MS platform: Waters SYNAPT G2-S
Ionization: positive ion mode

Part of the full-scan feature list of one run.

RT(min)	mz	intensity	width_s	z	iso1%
1.45	253.116	1.0e4	4	-	-
1.45	303.069	1.0e4	4	-	-
1.45	213.124	8.8e3	4	-	-
1.45	166.086	8.0e3	4	-	-
1.45	285.146	7.8e3	5	-	-
1.45	311.074	6.7e3	4	-	-
1.47	310.129	3.7e4	4	-	-
1.47	384.115	1.9e4	4	-	-
1.48	297.145	2.6e6	4	1	13
1.48	192.102	1.5e4	4	-	-
1.48	261.123	1.2e4	3	-	-
1.48	255.134	1.2e4	6	1	16
1.48	180.088	1.2e4	4	-	-
1.48	253.155	8.5e3	4	-	-
1.50	220.118	2.2e5	3	-	-
1.50	202.107	6.9e4	3	-	-
1.50	184.097	4.1e4	3	-	-
1.50	242.100	2.6e4	3	-	-
1.50	189.087	1.1e4	4	-	-
1.50	243.134	1.1e4	4	-	-
1.50	116.071	1.1e4	4	1	4
1.50	268.118	6.9e3	3	-	-
1.52	279.134	5.2e4	5	1	15
1.53	226.108	5.8e4	5	1	11
1.53	280.166	1.8e4	3	-	-
1.53	132.066	1.2e4	4	-	-
1.53	273.145	8.3e3	6	-	-
1.53	121.028	7.6e3	6	-	-
1.53	227.139	6.9e3	4	-	-
1.55	325.139	8.1e4	3	-	-
1.55	330.082	1.7e4	5	-	-
1.55	154.050	1.2e4	4	-	-
1.55	129.055	9.4e3	4	-	-
1.57	206.045	5.4e5	3	1	9
1.57	311.160	1.5e5	3	1	14
1.57	178.050	8.9e4	3	-	-
1.57	188.034	7.6e4	3	-	-
1.57	160.040	5.4e4	3	-	-
1.59	136.062	3.9e4	3	-	-
1.59	247.129	2.9e4	6	1	11
1.59	201.123	1.5e4	6	1	11
1.59	232.154	1.4e4	4	-	-
1.59	132.045	9.1e3	5	-	-
1.59	174.058	7.3e3	3	-	-
1.59	299.160	6.8e3	4	-	-
1.60	229.155	1.5e4	6	1	16
1.60	304.150	1.3e4	7	-	-
1.60	204.069	1.3e4	4	-	-
1.60	186.058	1.2e4	4	-	-
1.60	116.071	9.4e3	7	-	-
1.60	269.149	6.8e3	7	-	-
1.62	384.071	7.1e4	4	1	19
1.62	188.071	3.5e4	5	-	-
1.62	382.150	1.7e4	5	1	18
1.62	146.060	1.5e4	5	-	-
1.62	151.039	1.4e4	4	-	-
1.62	190.086	9.7e3	5	-	-
1.65	610.317	9.9e3	4	-	-
1.65	163.039	7.9e3	5	-	-
1.67	190.050	2.4e5	5	-	-
1.67	144.044	4.4e4	5	1	8
1.67	172.039	4.0e4	6	-	-
1.67	326.087	3.0e4	4	1	14
1.67	150.055	2.4e4	5	-	-
1.67	253.155	1.7e4	4	-	-
1.67	156.102	1.3e4	5	-	-
1.67	426.198	1.1e4	6	-	-
1.67	283.175	8.6e3	8	-	-
1.68	281.113	1.9e4	4	-	-
1.68	235.108	8.4e3	4	-	-
1.68	209.128	7.0e3	4	-	-
1.70	145.087	1.3e4	7	-	-
1.70	224.092	1.2e4	4	-	-
1.70	107.049	1.1e4	4	-	-
1.70	210.113	9.7e3	4	-	-
1.72	338.087	5.4e5	3	1	13
1.72	154.086	1.1e4	3	-	-
1.72	447.091	8.8e3	4	-	-
1.73	162.055	1.6e5	4	1	7
1.75	346.222	8.3e3	4	-	-
1.77	149.060	7.1e3	5	-	-
1.79	147.044	1.2e5	4	-	-
1.79	119.049	2.9e4	4	-	-
1.79	179.070	9.4e3	4	-	-
1.79	185.081	8.2e3	4	-	-
1.80	239.139	4.2e4	3	-	-
1.80	134.096	2.3e4	3	-	-
1.80	208.097	1.5e4	4	-	-
1.80	197.129	1.4e4	4	-	-
1.80	236.092	1.1e4	4	-	-
1.82	377.145	6.8e4	3	-	-
1.82	144.081	1.8e4	4	1	9
1.82	227.128	1.4e4	4	-	-
1.82	134.060	9.7e3	4	-	-
1.82	217.097	9.4e3	4	1	17
1.82	209.117	9.2e3	7	-	-
1.82	411.162	7.7e3	3	1	17
1.82	168.113	7.4e3	3	-	-
1.82	447.091	6.9e3	4	-	-
1.84	263.102	1.2e4	4	1	15
